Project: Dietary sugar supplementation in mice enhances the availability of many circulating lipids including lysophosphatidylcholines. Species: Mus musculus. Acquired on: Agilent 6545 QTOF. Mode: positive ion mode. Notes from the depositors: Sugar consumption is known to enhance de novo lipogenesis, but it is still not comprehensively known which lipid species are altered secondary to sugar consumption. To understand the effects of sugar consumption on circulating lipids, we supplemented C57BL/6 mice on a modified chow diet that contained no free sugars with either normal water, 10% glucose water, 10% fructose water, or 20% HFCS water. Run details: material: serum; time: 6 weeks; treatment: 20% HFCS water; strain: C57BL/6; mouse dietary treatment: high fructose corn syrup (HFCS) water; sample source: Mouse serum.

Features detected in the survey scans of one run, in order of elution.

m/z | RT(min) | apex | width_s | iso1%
794.7 | 20.64 | 4.6e2 | 5 | 70
619.5 | 20.65 | 1.5e3 | 6 | 53
902.7 | 20.65 | 3.6e2 | 4 | -
899.8 | 20.66 | 4.4e2 | 5 | -
802.6 | 20.69 | 7.7e2 | 5 | 52
824.6 | 20.70 | 4.4e2 | 4 | -
220.9 | 20.71 | 3.6e2 | 3 | -
288.9 | 20.71 | 3.4e2 | 18 | -
645.5 | 20.72 | 1.4e3 | 5 | 43
640.6 | 20.73 | 6.3e2 | 5 | -
671.6 | 20.75 | 4.0e2 | 3 | -
725.5 | 20.76 | 3.9e2 | 6 | -
672.6 | 20.79 | 1.2e3 | 2 | -
686.6 | 20.82 | 1.1e3 | 6 | 51
429.4 | 20.82 | 4.8e2 | 8 | -
793.7 | 20.82 | 3.8e2 | 6 | -
676.6 | 20.82 | 3.4e2 | 4 | -
1318.2 | 20.83 | 6.1e2 | 4 | 85
692.7 | 20.83 | 5.8e2 | 6 | 50
654.6 | 20.83 | 4.4e2 | 4 | -
722.6 | 20.83 | 4.0e2 | 7 | -
727.6 | 20.83 | 1.1e3 | 6 | -
605.6 | 20.84 | 6.3e2 | 5 | -
709.7 | 20.86 | 1.4e3 | 6 | 58
723.7 | 20.86 | 6.6e2 | 4 | 52
792.7 | 20.86 | 6.2e2 | 8 | -
604.6 | 20.87 | 1.3e3 | 5 | -
660.6 | 20.87 | 3.4e2 | 3 | -
727.6 | 20.90 | 1.0e3 | 4 | -
288.9 | 20.91 | 4.2e2 | 17 | -
370.4 | 20.91 | 3.4e2 | 9 | -
663.5 | 20.92 | 3.7e2 | 19 | -
698.6 | 20.93 | 8.6e2 | 9 | 59
768.7 | 20.94 | 8.6e2 | 10 | 53
848.5 | 20.94 | 4.0e2 | 28 | -
703.6 | 20.95 | 1.6e3 | 10 | 49
576.5 | 20.99 | 1.1e3 | 5 | 41
597.5 | 21.00 | 4.8e2 | 4 | -
338.3 | 21.00 | 4.6e2 | 80 | -
624.6 | 21.01 | 4.5e2 | 13 | -
663.5 | 21.01 | 4.2e2 | 8 | -
713.7 | 21.01 | 4.1e2 | 4 | -
848.7 | 21.05 | 3.6e2 | 4 | -
752.6 | 21.06 | 5.7e2 | 11 | -
743.5 | 21.07 | 4.0e2 | 4 | -
220.9 | 21.07 | 3.5e2 | 11 | -
795.6 | 21.10 | 3.8e2 | 11 | -
672.6 | 21.12 | 1.4e3 | 4 | 44
737.8 | 21.12 | 3.9e2 | 3 | -
650.6 | 21.12 | 1.3e3 | 5 | 48
722.5 | 21.12 | 1.0e3 | 13 | -
705.5 | 21.13 | 1.9e3 | 13 | 44
727.5 | 21.13 | 1.5e3 | 14 | 51
624.6 | 21.13 | 5.5e2 | 8 | -
892.5 | 21.13 | 3.4e2 | 20 | -
646.6 | 21.15 | 5.2e2 | 6 | 63
820.6 | 21.17 | 5.2e2 | 9 | -
744.5 | 21.20 | 5.7e2 | 12 | -
722.6 | 21.20 | 4.7e2 | 9 | -
743.5 | 21.20 | 3.7e2 | 5 | -
796.7 | 21.20 | 3.6e2 | 4 | -
690.6 | 21.21 | 5.7e2 | 7 | -
723.6 | 21.21 | 3.8e2 | 10 | -
765.6 | 21.22 | 6.6e2 | 27 | -
792.7 | 21.22 | 9.3e2 | 7 | 59
820.6 | 21.22 | 7.3e2 | 2 | -
782.7 | 21.22 | 4.7e2 | 6 | -
429.4 | 21.22 | 4.3e2 | 7 | -
749.5 | 21.23 | 1.3e3 | 6 | -
744.6 | 21.23 | 9.8e2 | 5 | 54
806.7 | 21.23 | 4.0e2 | 3 | -
691.6 | 21.23 | 3.3e2 | 4 | -
668.7 | 21.24 | 4.9e2 | 7 | 69
790.7 | 21.25 | 3.5e2 | 4 | -
724.7 | 21.26 | 8.7e2 | 5 | -
729.6 | 21.26 | 5.1e2 | 11 | -
636.6 | 21.27 | 2.2e3 | 6 | 49
723.7 | 21.27 | 1.2e3 | 6 | -
737.8 | 21.27 | 5.9e2 | 5 | 55
674.6 | 21.27 | 4.0e2 | 3 | -
659.6 | 21.28 | 1.4e3 | 6 | 26
618.6 | 21.28 | 8.7e2 | 5 | 54
719.5 | 21.31 | 4.6e2 | 10 | -
701.5 | 21.32 | 2.2e3 | 6 | 49
820.6 | 21.32 | 1.1e3 | 7 | -
698.6 | 21.32 | 7.5e2 | 9 | 51
768.7 | 21.33 | 1.8e3 | 6 | 42
780.7 | 21.33 | 1.7e3 | 6 | 60
293.2 | 21.33 | 9.5e2 | 4 | -
311.2 | 21.33 | 5.2e2 | 6 | -
369.4 | 21.34 | 1.7e3 | 12 | 32
716.4 | 21.37 | 3.9e2 | 19 | -
820.6 | 21.37 | 1.2e3 | 2 | 64
725.6 | 21.37 | 3.9e2 | 6 | -
705.6 | 21.39 | 4.6e2 | 5 | -
216.9 | 21.39 | 4.0e2 | 11 | -
429.4 | 21.40 | 4.3e2 | 5 | -
288.9 | 21.41 | 4.4e2 | 21 | -
647.6 | 21.42 | 1.1e3 | 5 | -
545.5 | 21.44 | 4.3e2 | 4 | -
529.5 | 21.45 | 1.2e3 | 5 | 34
641.5 | 21.45 | 1.2e3 | 5 | 46
284.3 | 21.45 | 3.8e2 | 4 | -
648.6 | 21.45 | 3.8e2 | 5 | -
657.5 | 21.45 | 3.5e2 | 4 | -
859.3 | 21.49 | 2.1e3 | 5 | 78
861.3 | 21.50 | 1.5e3 | 5 | 67
216.9 | 21.50 | 3.5e2 | 5 | -
338.3 | 21.53 | 4.6e2 | 9 | -
671.5 | 21.54 | 6.8e2 | 6 | 67
220.9 | 21.57 | 4.1e2 | 3 | -
709.6 | 21.60 | 1.1e3 | 8 | 43
748.5 | 21.62 | 3.3e2 | 9 | -
632.6 | 21.63 | 1.7e3 | 3 | 43
688.6 | 21.64 | 5.7e2 | 5 | 47
751.8 | 21.65 | 1.3e3 | 6 | 60
632.6 | 21.66 | 1.6e3 | 2 | -
529.5 | 21.66 | 3.7e2 | 4 | -
734.6 | 21.66 | 4.2e2 | 5 | -
752.8 | 21.67 | 4.5e2 | 2 | -
631.6 | 21.70 | 6.0e2 | 14 | -
786.7 | 21.70 | 4.2e2 | 3 | -
227.0 | 21.71 | 9.0e2 | 8 | -
288.9 | 21.71 | 4.6e2 | 19 | -
892.5 | 21.73 | 5.8e2 | 33 | -
766.7 | 21.74 | 7.3e2 | 2 | -
383.3 | 21.75 | 7.4e2 | 7 | -
216.9 | 21.77 | 3.3e2 | 18 | -
701.5 | 21.78 | 1.2e3 | 6 | 41
766.7 | 21.79 | 1.7e3 | 4 | 56
780.7 | 21.79 | 7.6e2 | 5 | 64
696.6 | 21.80 | 6.4e2 | 7 | 58
792.6 | 21.85 | 3.6e2 | 6 | -
695.6 | 21.85 | 6.1e2 | 8 | -
734.6 | 21.85 | 4.2e2 | 9 | -
892.5 | 21.87 | 4.0e2 | 8 | -
716.4 | 21.88 | 4.0e2 | 30 | -
772.7 | 21.89 | 7.3e2 | 6 | 48
783.6 | 21.89 | 6.1e2 | 8 | 63
652.7 | 21.89 | 4.0e2 | 4 | -
800.7 | 21.89 | 3.4e2 | 8 | -
707.5 | 21.90 | 5.1e2 | 5 | -
674.6 | 21.91 | 4.2e2 | 4 | -
338.3 | 21.95 | 4.9e2 | 44 | -
484.4 | 21.96 | 5.2e2 | 68 | -
669.5 | 21.97 | 3.3e2 | 8 | -
792.6 | 21.98 | 4.2e2 | 7 | -
664.7 | 21.98 | 4.0e2 | 3 | -
686.6 | 21.99 | 4.4e2 | 13 | -
748.6 | 21.99 | 3.3e2 | 19 | -
370.4 | 22.04 | 5.7e2 | 16 | -
936.3 | 22.05 | 7.3e2 | 5 | 62
933.3 | 22.06 | 2.0e3 | 4 | 88
369.4 | 22.06 | 1.8e3 | 20 | -
727.5 | 22.06 | 6.1e2 | 11 | 51
671.6 | 22.07 | 1.4e3 | 8 | 50
776.7 | 22.07 | 1.0e3 | 9 | 74
383.3 | 22.10 | 1.2e3 | 6 | -
672.6 | 22.10 | 6.5e2 | 4 | -
1040.8 | 22.12 | 3.7e2 | 3 | -
945.7 | 22.13 | 7.4e2 | 12 | 92
941.7 | 22.13 | 6.6e2 | 12 | -
798.7 | 22.14 | 1.1e3 | 5 | 68
812.7 | 22.14 | 4.3e2 | 4 | 59
990.8 | 22.14 | 6.6e2 | 5 | 48
733.6 | 22.15 | 7.9e2 | 6 | 52
367.3 | 22.15 | 7.3e2 | 12 | -
995.7 | 22.16 | 5.3e2 | 5 | 71
766.7 | 22.17 | 5.4e2 | 2 | -
738.7 | 22.18 | 4.8e2 | 5 | -
659.5 | 22.18 | 3.3e2 | 4 | -
724.7 | 22.19 | 8.7e2 | 6 | 61
701.5 | 22.19 | 4.0e2 | 6 | -
696.6 | 22.19 | 3.4e2 | 3 | -
501.4 | 22.19 | 3.4e2 | 9 | -
766.7 | 22.20 | 8.0e2 | 4 | 60
940.7 | 22.21 | 8.6e2 | 12 | -
961.7 | 22.22 | 3.4e2 | 8 | -
284.3 | 22.23 | 3.5e2 | 12 | -
687.6 | 22.24 | 2.3e3 | 11 | 51
892.5 | 22.25 | 4.0e2 | 66 | -
659.6 | 22.26 | 6.7e2 | 6 | -
752.7 | 22.27 | 7.3e2 | 5 | -
987.7 | 22.28 | 5.5e2 | 12 | 54
971.7 | 22.29 | 1.5e3 | 11 | -
757.6 | 22.29 | 1.0e3 | 5 | 54
822.7 | 22.29 | 4.6e2 | 5 | -
966.8 | 22.30 | 2.3e3 | 6 | 76
1036.8 | 22.30 | 4.4e2 | 8 | 81
679.6 | 22.31 | 1.8e3 | 5 | 56
972.7 | 22.31 | 1.1e3 | 6 | 41
853.7 | 22.31 | 6.1e2 | 5 | 53
795.6 | 22.33 | 1.6e3 | 5 | 51
839.7 | 22.33 | 1.1e3 | 5 | 62
197.1 | 22.33 | 6.2e2 | 4 | -
883.7 | 22.34 | 1.6e3 | 6 | 34
833.6 | 22.34 | 8.8e2 | 7 | 65
711.6 | 22.34 | 4.6e2 | 6 | -
788.7 | 22.34 | 1.5e3 | 6 | 64
1016.8 | 22.34 | 5.3e2 | 5 | 83
